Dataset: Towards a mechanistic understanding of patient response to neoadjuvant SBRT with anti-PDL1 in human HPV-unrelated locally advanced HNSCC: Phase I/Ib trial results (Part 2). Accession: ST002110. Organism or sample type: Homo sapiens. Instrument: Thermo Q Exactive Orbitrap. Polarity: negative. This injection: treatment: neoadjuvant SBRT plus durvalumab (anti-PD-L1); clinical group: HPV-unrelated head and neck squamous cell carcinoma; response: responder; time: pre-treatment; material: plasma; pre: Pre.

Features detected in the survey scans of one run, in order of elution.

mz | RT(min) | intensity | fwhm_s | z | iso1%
168.040 | 1.19 | 1.2e4 | 42 | - | -
118.931 | 1.19 | 9.9e3 | 2 | - | -
111.044 | 1.19 | 5.6e3 | 4 | - | -
119.060 | 1.19 | 5.6e3 | 8 | - | -
151.014 | 1.19 | 4.9e3 | 3 | - | -
154.050 | 1.19 | 4.7e3 | 10 | - | -
90.932 | 1.20 | 2.2e4 | 27 | - | -
162.933 | 1.20 | 1.4e4 | 13 | - | -
180.041 | 1.20 | 9.1e3 | 45 | - | -
232.921 | 1.20 | 7.6e3 | 42 | - | -
96.976 | 1.20 | 7.6e3 | 45 | - | -
248.033 | 1.20 | 7.5e3 | 17 | - | -
139.039 | 1.20 | 5.1e3 | 4 | - | -
119.033 | 1.20 | 4.3e3 | 2 | - | -
97.028 | 1.20 | 5.1e3 | 6 | - | -
261.942 | 1.21 | 5.2e3 | 5 | - | -
172.993 | 1.22 | 6.2e4 | 30 | - | -
159.893 | 1.22 | 4.9e4 | 52 | - | -
154.946 | 1.22 | 8.7e3 | 42 | - | -
144.044 | 1.22 | 6.1e3 | 9 | - | -
120.895 | 1.22 | 5.2e3 | 13 | - | -
232.059 | 1.23 | 3.7e4 | 18 | - | -
197.042 | 1.23 | 2.1e4 | 11 | - | -
144.998 | 1.23 | 1.7e4 | 56 | - | -
174.946 | 1.23 | 1.5e4 | 28 | - | -
204.063 | 1.23 | 1.0e4 | 18 | - | -
239.077 | 1.23 | 6.1e3 | 11 | - | -
85.064 | 1.23 | 5.8e3 | 7 | - | -
126.943 | 1.23 | 5.7e3 | 10 | - | -
207.945 | 1.23 | 5.7e3 | 9 | - | -
159.014 | 1.23 | 5.3e3 | 7 | - | -
107.995 | 1.24 | 1.3e4 | 12 | - | -
79.016 | 1.24 | 6.5e3 | 7 | - | -
106.003 | 1.24 | 6.1e3 | 8 | - | -
151.025 | 1.24 | 5.5e3 | 5 | - | -
89.924 | 1.24 | 5.7e3 | 4 | - | -
100.014 | 1.24 | 5.5e3 | 18 | - | -
91.029 | 1.25 | 1.7e5 | 5 | - | -
107.024 | 1.25 | 1.1e5 | 52 | 1 | 7
108.019 | 1.25 | 8.3e4 | 53 | - | -
152.045 | 1.25 | 3.8e4 | 52 | - | -
138.030 | 1.25 | 3.2e4 | 51 | - | -
126.030 | 1.25 | 2.5e4 | 52 | - | -
127.013 | 1.25 | 2.2e4 | 53 | - | -
132.029 | 1.25 | 1.8e4 | 51 | - | -
80.915 | 1.25 | 1.2e4 | 47 | - | -
169.047 | 1.25 | 6.7e3 | 4 | - | -
116.958 | 1.25 | 5.3e3 | 6 | - | -
137.045 | 1.26 | 1.3e4 | 24 | - | -
177.041 | 1.26 | 6.6e3 | 23 | - | -
130.013 | 1.26 | 6.5e3 | 33 | - | -
273.053 | 1.28 | 1.7e4 | 8 | - | -
117.044 | 1.28 | 6.6e3 | 12 | - | -
235.097 | 1.29 | 1.8e5 | 7 | 1 | 14
257.079 | 1.29 | 9.6e4 | 6 | 1 | 14
190.099 | 1.29 | 4.4e4 | 6 | - | -
267.087 | 1.29 | 6.1e3 | 4 | - | -
207.102 | 1.29 | 6.1e3 | 3 | - | -
241.217 | 1.29 | 5.9e3 | 7 | - | -
282.106 | 1.29 | 5.5e3 | 5 | - | -
325.067 | 1.29 | 5.4e3 | 4 | - | -
146.071 | 1.29 | 4.9e3 | 4 | - | -
240.870 | 1.29 | 4.7e3 | 8 | - | -
147.117 | 1.29 | 4.2e3 | 2 | - | -
76.011 | 1.30 | 5.4e3 | 7 | - | -
151.014 | 1.30 | 5.0e3 | 4 | - | -
251.092 | 1.30 | 1.4e4 | 6 | - | -
189.091 | 1.30 | 5.8e3 | 5 | - | -
118.028 | 1.30 | 4.7e3 | 3 | - | -
281.103 | 1.31 | 3.5e4 | 7 | - | -
118.925 | 1.31 | 2.6e4 | 5 | - | -
223.097 | 1.31 | 1.1e4 | 6 | - | -
203.092 | 1.31 | 7.8e3 | 38 | - | -
313.075 | 1.31 | 7.6e3 | 5 | - | -
222.030 | 1.31 | 6.6e3 | 14 | - | -
158.938 | 1.31 | 6.5e3 | 26 | - | -
144.110 | 1.31 | 5.9e3 | 12 | - | -
145.024 | 1.31 | 5.3e3 | 4 | - | -
232.975 | 1.31 | 5.0e3 | 3 | - | -
91.029 | 1.32 | 1.5e5 | 3 | - | -
165.041 | 1.32 | 2.8e4 | 24 | - | -
309.823 | 1.32 | 1.7e4 | 50 | - | -
162.030 | 1.32 | 8.2e3 | 42 | - | -
119.060 | 1.32 | 5.5e3 | 9 | - | -
354.993 | 1.32 | 5.4e3 | 9 | - | -
159.939 | 1.32 | 4.7e3 | 7 | - | -
131.059 | 1.32 | 4.1e3 | 5 | - | -
112.026 | 1.33 | 5.6e3 | 8 | - | -
146.965 | 1.33 | 4.5e3 | 3 | - | -
214.072 | 1.35 | 9.1e3 | 11 | - | -
159.040 | 1.35 | 7.3e3 | 6 | - | -
143.034 | 1.35 | 6.2e3 | 4 | - | -
135.038 | 1.35 | 6.2e3 | 6 | - | -
72.992 | 1.36 | 7.6e4 | 55 | - | -
88.987 | 1.36 | 4.4e4 | 32 | - | -
174.889 | 1.36 | 3.9e4 | 43 | - | -
141.029 | 1.36 | 2.9e4 | 52 | - | -
98.954 | 1.36 | 1.1e4 | 49 | - | -
124.954 | 1.36 | 6.5e3 | 21 | - | -
199.921 | 1.36 | 5.4e3 | 10 | - | -
180.859 | 1.36 | 4.8e3 | 5 | - | -
147.044 | 1.36 | 3.3e4 | 14 | - | -
161.893 | 1.36 | 3.3e4 | 52 | - | -
118.925 | 1.36 | 2.7e4 | 3 | - | -
150.888 | 1.36 | 1.9e4 | 29 | - | -
137.023 | 1.36 | 9.8e3 | 24 | - | -
144.044 | 1.36 | 6.9e3 | 12 | - | -
196.061 | 1.36 | 6.8e3 | 11 | - | -
109.014 | 1.36 | 5.9e3 | 17 | - | -
126.038 | 1.36 | 5.4e3 | 7 | - | -
134.060 | 1.37 | 1.9e4 | 7 | - | -
192.928 | 1.37 | 1.5e4 | 4 | - | -
190.050 | 1.37 | 8.7e3 | 12 | - | -
176.949 | 1.37 | 7.1e3 | 28 | - | -
292.945 | 1.37 | 6.5e3 | 20 | - | -
207.077 | 1.37 | 6.2e3 | 13 | - | -
246.038 | 1.37 | 6.2e3 | 7 | - | -
261.942 | 1.37 | 6.1e3 | 15 | - | -
115.001 | 1.37 | 5.9e3 | 10 | - | -
173.056 | 1.37 | 5.4e3 | 5 | - | -
76.957 | 1.37 | 4.6e3 | 4 | - | -
89.924 | 1.39 | 5.7e3 | 5 | - | -
171.001 | 1.39 | 4.4e3 | 3 | - | -
148.014 | 1.40 | 4.7e3 | 3 | - | -
131.035 | 1.41 | 1.4e4 | 3 | - | -
86.006 | 1.41 | 6.2e3 | 15 | - | -
286.997 | 1.41 | 4.8e3 | 3 | - | -
79.016 | 1.41 | 6.4e3 | 6 | - | -
145.014 | 1.41 | 5.0e3 | 4 | - | -
91.029 | 1.42 | 1.7e5 | 2 | - | -
154.050 | 1.42 | 5.0e3 | 7 | - | -
231.123 | 1.42 | 4.4e3 | 10 | - | -
117.044 | 1.42 | 4.1e3 | 2 | - | -
118.925 | 1.43 | 3.2e4 | 3 | - | -
91.930 | 1.43 | 1.4e4 | 25 | - | -
204.981 | 1.43 | 8.0e3 | 7 | - | -
66.016 | 1.43 | 8.0e3 | 44 | - | -
137.054 | 1.43 | 7.7e3 | 24 | - | -
124.998 | 1.43 | 7.0e3 | 29 | - | -
142.061 | 1.43 | 5.5e3 | 5 | - | -
177.041 | 1.43 | 5.3e3 | 10 | - | -
111.038 | 1.43 | 4.4e3 | 7 | - | -
134.071 | 1.45 | 5.2e3 | 10 | - | -
188.905 | 1.45 | 5.0e3 | 6 | - | -
130.956 | 1.45 | 4.6e3 | 3 | - | -
288.778 | 1.46 | 1.6e4 | 50 | - | -
117.029 | 1.46 | 1.6e4 | 47 | - | -
144.029 | 1.46 | 6.8e3 | 42 | - | -
256.959 | 1.46 | 4.8e3 | 2 | - | -
226.830 | 1.47 | 3.2e4 | 13 | - | -
165.055 | 1.47 | 3.2e4 | 6 | - | -
118.925 | 1.47 | 3.0e4 | 4 | - | -
299.802 | 1.47 | 2.8e4 | 51 | - | -
172.957 | 1.47 | 2.6e4 | 44 | - | -
192.927 | 1.47 | 1.4e4 | 9 | - | -
161.912 | 1.47 | 5.5e3 | 5 | - | -
368.985 | 1.47 | 5.0e3 | 3 | - | -
106.003 | 1.47 | 4.9e3 | 7 | - | -
240.870 | 1.47 | 4.8e3 | 9 | - | -
173.056 | 1.48 | 5.1e3 | 9 | - | -
90.018 | 1.49 | 3.5e4 | 43 | - | -
170.056 | 1.49 | 1.0e4 | 18 | - | -
76.002 | 1.49 | 9.8e3 | 45 | - | -
118.013 | 1.49 | 8.3e3 | 39 | - | -
184.915 | 1.49 | 5.5e3 | 5 | - | -
132.945 | 1.49 | 5.3e3 | 11 | - | -
131.045 | 1.50 | 1.2e4 | 46 | - | -
109.998 | 1.50 | 7.4e3 | 30 | - | -
126.038 | 1.50 | 5.8e3 | 4 | - | -
76.011 | 1.50 | 5.4e3 | 6 | - | -
152.034 | 1.50 | 4.8e3 | 4 | - | -
76.957 | 1.50 | 4.7e3 | 5 | - | -
240.910 | 1.50 | 6.6e3 | 38 | - | -
169.122 | 1.52 | 5.8e3 | 7 | - | -
159.040 | 1.52 | 5.6e3 | 10 | - | -
107.925 | 1.52 | 5.5e3 | 10 | - | -
147.920 | 1.52 | 5.4e3 | 6 | - | -
213.149 | 1.52 | 4.5e3 | 4 | - | -
128.045 | 1.53 | 1.1e4 | 44 | - | -
216.853 | 1.53 | 1.0e4 | 32 | - | -
131.035 | 1.53 | 1.0e4 | 9 | - | -
232.975 | 1.53 | 6.0e3 | 21 | - | -
120.895 | 1.54 | 6.1e3 | 11 | - | -
91.029 | 1.54 | 1.7e5 | 7 | - | -
142.899 | 1.54 | 7.4e4 | 44 | - | -
100.003 | 1.54 | 6.7e4 | 54 | - | -
132.899 | 1.54 | 3.6e4 | 45 | - | -
118.931 | 1.54 | 1.0e4 | 25 | - | -
115.002 | 1.54 | 7.3e3 | 11 | - | -
213.185 | 1.54 | 6.9e3 | 42 | - | -
105.029 | 1.54 | 6.1e3 | 24 | - | -
209.067 | 1.54 | 4.9e3 | 4 | - | -
83.012 | 1.54 | 4.8e3 | 6 | - | -
111.019 | 1.55 | 8.2e4 | 52 | - | -
114.018 | 1.55 | 6.0e4 | 57 | - | -
129.029 | 1.55 | 3.5e4 | 52 | - | -
201.112 | 1.55 | 2.5e4 | 11 | - | -
111.007 | 1.55 | 1.3e4 | 54 | - | -
142.025 | 1.55 | 1.2e4 | 48 | - | -
93.027 | 1.55 | 1.0e4 | 48 | - | -
87.027 | 1.55 | 8.3e3 | 39 | - | -
152.885 | 1.55 | 7.1e3 | 27 | - | -
150.001 | 1.55 | 6.5e3 | 13 | - | -
199.097 | 1.55 | 6.4e3 | 8 | - | -
188.001 | 1.55 | 6.0e3 | 2 | - | -
194.905 | 1.56 | 2.0e4 | 45 | - | -
243.909 | 1.56 | 9.8e3 | 34 | - | -
88.003 | 1.58 | 5.2e4 | 48 | - | -
116.053 | 1.58 | 1.7e4 | 38 | - | -
192.928 | 1.58 | 1.7e4 | 5 | - | -
131.035 | 1.58 | 1.3e4 | 4 | - | -
85.998 | 1.58 | 9.8e3 | 14 | - | -
104.010 | 1.58 | 9.2e3 | 36 | - | -
89.924 | 1.58 | 6.5e3 | 12 | - | -
143.914 | 1.58 | 5.5e3 | 2 | - | -
121.941 | 1.58 | 5.2e3 | 5 | - | -
76.986 | 1.59 | 4.2e4 | 41 | - | -
163.839 | 1.59 | 7.4e3 | 12 | - | -
152.938 | 1.59 | 5.7e3 | 7 | - | -
188.985 | 1.59 | 1.4e5 | 6 | 1 | 6
116.034 | 1.59 | 5.2e4 | 45 | - | -
140.985 | 1.59 | 4.3e4 | 54 | - | -
87.018 | 1.59 | 4.3e4 | 57 | - | -
103.002 | 1.59 | 3.8e4 | 34 | - | -
118.965 | 1.59 | 2.7e4 | 17 | - | -
137.891 | 1.59 | 2.7e4 | 45 | - | -
91.002 | 1.59 | 2.4e4 | 24 | - | -
197.807 | 1.59 | 2.2e4 | 12 | - | -
195.810 | 1.59 | 2.1e4 | 7 | - | -
114.038 | 1.59 | 1.4e4 | 38 | - | -
199.804 | 1.59 | 1.2e4 | 11 | - | -
138.889 | 1.59 | 1.1e4 | 25 | - | -
140.001 | 1.59 | 8.3e3 | 29 | - | -
119.033 | 1.59 | 8.2e3 | 18 | - | -
129.018 | 1.59 | 8.1e3 | 34 | - | -
165.836 | 1.59 | 8.0e3 | 14 | - | -
153.867 | 1.59 | 8.0e3 | 22 | - | -
207.105 | 1.59 | 7.9e3 | 22 | - | -
132.980 | 1.59 | 7.7e3 | 21 | - | -
116.078 | 1.59 | 7.6e3 | 45 | - | -
238.834 | 1.59 | 7.6e3 | 8 | - | -
130.065 | 1.59 | 7.3e3 | 5 | - | -
221.946 | 1.59 | 6.6e3 | 6 | - | -
177.077 | 1.59 | 6.5e3 | 16 | - | -
167.045 | 1.59 | 6.0e3 | 19 | - | -
126.943 | 1.59 | 5.3e3 | 17 | - | -
154.050 | 1.59 | 5.3e3 | 4 | - | -
167.056 | 1.59 | 5.3e3 | 7 | - | -
201.077 | 1.59 | 4.9e3 | 3 | - | -
91.029 | 1.60 | 1.8e5 | 5 | - | -
206.861 | 1.60 | 5.1e4 | 43 | - | -
117.018 | 1.60 | 2.4e4 | 35 | - | -
172.141 | 1.60 | 6.1e3 | 8 | - | -
167.070 | 1.60 | 4.9e3 | 4 | - | -
261.941 | 1.61 | 6.1e3 | 4 | - | -
174.969 | 1.61 | 6.0e3 | 17 | - | -
434.724 | 1.62 | 6.1e3 | 14 | - | -
210.900 | 1.63 | 8.6e3 | 44 | - | -
100.022 | 1.63 | 1.2e4 | 50 | - | -
96.027 | 1.63 | 7.2e3 | 13 | - | -
116.958 | 1.63 | 7.0e3 | 5 | - | -
119.946 | 1.63 | 6.8e3 | 23 | - | -
112.026 | 1.63 | 5.3e3 | 3 | - | -
131.035 | 1.64 | 9.5e3 | 3 | - | -
176.949 | 1.64 | 4.9e3 | 9 | - | -
171.019 | 1.65 | 9.6e3 | 13 | - | -
126.038 | 1.65 | 4.3e3 | 5 | - | -
91.029 | 1.66 | 1.5e5 | 3 | - | -
100.963 | 1.66 | 1.5e4 | 6 | - | -
218.959 | 1.66 | 9.7e3 | 42 | - | -
218.949 | 1.66 | 8.4e3 | 15 | - | -
128.009 | 1.66 | 5.6e3 | 12 | - | -
168.951 | 1.66 | 5.3e3 | 3 | - | -
146.982 | 1.66 | 4.6e3 | 2 | - | -
234.923 | 1.69 | 6.5e3 | 5 | - | -
131.035 | 1.69 | 9.6e3 | 2 | - | -
264.836 | 1.69 | 6.4e3 | 22 | - | -
73.039 | 1.70 | 3.5e4 | 36 | - | -
187.009 | 1.70 | 3.0e4 | 11 | - | -
142.974 | 1.70 | 2.9e4 | 12 | - | -
104.017 | 1.70 | 2.6e4 | 23 | - | -
174.991 | 1.70 | 1.4e4 | 42 | - | -
256.959 | 1.70 | 1.2e4 | 3 | - | -
116.042 | 1.70 | 7.0e3 | 19 | - | -
189.006 | 1.70 | 6.1e3 | 4 | - | -
151.025 | 1.70 | 5.7e3 | 4 | - | -
146.960 | 1.71 | 1.3e5 | 14 | - | -
128.958 | 1.71 | 1.3e5 | 12 | - | -
125.034 | 1.71 | 9.5e4 | 52 | - | -
72.008 | 1.71 | 9.1e4 | 59 | - | -
198.839 | 1.71 | 7.4e4 | 19 | - | -
193.910 | 1.71 | 6.2e4 | 45 | - | -
183.926 | 1.71 | 6.1e4 | 42 | - | -
137.034 | 1.71 | 5.0e4 | 54 | - | -
102.018 | 1.71 | 4.6e4 | 51 | - | -
101.034 | 1.71 | 4.4e4 | 52 | - | -
244.931 | 1.71 | 3.2e4 | 37 | - | -
155.045 | 1.71 | 2.4e4 | 52 | - | -
85.039 | 1.71 | 2.0e4 | 3 | - | -
227.916 | 1.71 | 1.8e4 | 41 | - | -
180.972 | 1.71 | 1.7e4 | 6 | - | -
159.978 | 1.71 | 1.5e4 | 12 | - | -
207.941 | 1.71 | 1.5e4 | 25 | - | -
200.836 | 1.71 | 1.2e4 | 19 | - | -
178.948 | 1.71 | 1.2e4 | 3 | - | -
130.956 | 1.71 | 1.1e4 | 6 | - | -
148.918 | 1.71 | 1.1e4 | 25 | - | -
166.923 | 1.71 | 1.0e4 | 4 | - | -
139.014 | 1.71 | 9.9e3 | 46 | - | -
115.989 | 1.71 | 9.6e3 | 51 | - | -
89.034 | 1.71 | 8.2e3 | 39 | - | -
184.915 | 1.71 | 7.9e3 | 7 | - | -
241.217 | 1.71 | 7.7e3 | 22 | - | -
144.110 | 1.71 | 7.0e3 | 17 | - | -
171.001 | 1.71 | 5.9e3 | 6 | - | -
130.086 | 1.72 | 3.1e4 | 2 | - | -
110.023 | 1.72 | 2.6e4 | 56 | - | -
169.061 | 1.72 | 1.3e4 | 19 | - | -
182.056 | 1.72 | 1.0e4 | 49 | - | -
95.024 | 1.73 | 1.7e5 | 45 | - | -
205.061 | 1.73 | 8.6e4 | 1 | - | -
73.028 | 1.73 | 8.4e4 | 9 | - | -
131.070 | 1.73 | 6.6e4 | 2 | - | -
186.113 | 1.73 | 6.4e4 | 1 | - | -
164.071 | 1.73 | 6.1e4 | 2 | - | -
140.045 | 1.73 | 5.6e4 | 20 | - | -
98.034 | 1.73 | 3.9e4 | 52 | - | -
229.108 | 1.73 | 3.8e4 | 3 | - | -
112.039 | 1.73 | 3.0e4 | 24 | - | -
134.046 | 1.73 | 2.2e4 | 2 | - | -
73.015 | 1.73 | 2.0e4 | 42 | - | -
145.061 | 1.73 | 2.0e4 | 2 | - | -
193.072 | 1.73 | 1.6e4 | 4 | - | -
257.139 | 1.73 | 1.8e5 | 4 | 1 | 17
157.122 | 1.73 | 1.8e5 | 26 | 1 | 9
298.807 | 1.73 | 1.8e5 | 53 | - | -
287.044 | 1.73 | 1.6e5 | 1 | - | -
137.023 | 1.73 | 1.4e5 | 1 | - | -
136.050 | 1.73 | 1.4e5 | 5 | - | -
122.035 | 1.73 | 1.2e5 | 53 | - | -
123.055 | 1.73 | 1.1e5 | 13 | - | -
101.059 | 1.73 | 1.0e5 | 12 | - | -
189.112 | 1.73 | 7.3e4 | 3 | - | -
245.139 | 1.73 | 6.9e4 | 2 | - | -
114.933 | 1.73 | 6.5e4 | 33 | - | -
185.081 | 1.73 | 6.1e4 | 4 | - | -
100.039 | 1.73 | 5.5e4 | 44 | - | -
227.092 | 1.73 | 4.6e4 | 4 | - | -
273.134 | 1.73 | 4.1e4 | 3 | - | -
71.012 | 1.73 | 4.0e4 | 25 | - | -
231.937 | 1.73 | 3.5e4 | 2 | - | -
119.024 | 1.73 | 3.5e4 | 52 | - | -
139.050 | 1.73 | 3.4e4 | 6 | - | -
166.061 | 1.73 | 3.2e4 | 4 | - | -
217.108 | 1.73 | 3.1e4 | 3 | - | -
122.024 | 1.73 | 2.9e4 | 10 | - | -
270.812 | 1.73 | 2.9e4 | 54 | - | -
163.039 | 1.73 | 2.8e4 | 1 | - | -
94.028 | 1.73 | 2.5e4 | 6 | - | -
285.134 | 1.73 | 2.4e4 | 4 | - | -
127.039 | 1.73 | 2.3e4 | 11 | - | -
237.076 | 1.73 | 2.2e4 | 5 | - | -
111.055 | 1.73 | 2.2e4 | 8 | - | -
207.926 | 1.73 | 2.1e4 | 24 | - | -
84.019 | 1.73 | 1.5e4 | 52 | - | -
130.065 | 1.74 | 1.7e5 | 1 | - | -
110.035 | 1.74 | 1.5e5 | 26 | - | -
213.113 | 1.74 | 1.3e5 | 2 | - | -
233.067 | 1.74 | 1.2e5 | 1 | - | -
100.932 | 1.74 | 1.1e5 | 2 | - | -
96.958 | 1.74 | 1.1e5 | 3 | - | -
243.124 | 1.74 | 9.8e4 | 2 | - | -
148.051 | 1.74 | 9.2e4 | 6 | - | -
145.086 | 1.74 | 8.1e4 | 5 | - | -
200.129 | 1.74 | 8.0e4 | 3 | - | -
218.996 | 1.74 | 7.1e4 | 1 | - | -
156.102 | 1.74 | 7.0e4 | 1 | - | -
261.134 | 1.74 | 6.6e4 | 1 | - | -
144.961 | 1.74 | 6.2e4 | 1 | - | -
138.066 | 1.74 | 6.2e4 | 16 | - | -
216.033 | 1.74 | 6.0e4 | 1 | - | -
171.138 | 1.74 | 5.6e4 | 29 | - | -
310.658 | 1.74 | 5.5e4 | 1 | - | -
197.081 | 1.74 | 5.4e4 | 3 | - | -
65.997 | 1.74 | 4.4e4 | 52 | - | -
118.926 | 1.74 | 4.3e4 | 27 | - | -
178.050 | 1.74 | 4.2e4 | 1 | - | -
164.045 | 1.74 | 3.9e4 | 5 | - | -
156.066 | 1.74 | 3.6e4 | 3 | - | -
133.039 | 1.74 | 3.6e4 | 13 | - | -
180.066 | 1.74 | 3.4e4 | 1 | - | -
241.108 | 1.74 | 3.4e4 | 3 | - | -
253.108 | 1.74 | 3.2e4 | 1 | - | -
287.150 | 1.74 | 2.9e4 | 3 | - | -
189.077 | 1.74 | 2.6e4 | 7 | - | -
81.044 | 1.74 | 2.6e4 | 13 | - | -
160.051 | 1.74 | 2.5e4 | 4 | - | -
161.046 | 1.74 | 2.4e4 | 7 | - | -
127.075 | 1.74 | 2.3e4 | 11 | - | -
125.096 | 1.74 | 2.3e4 | 3 | - | -
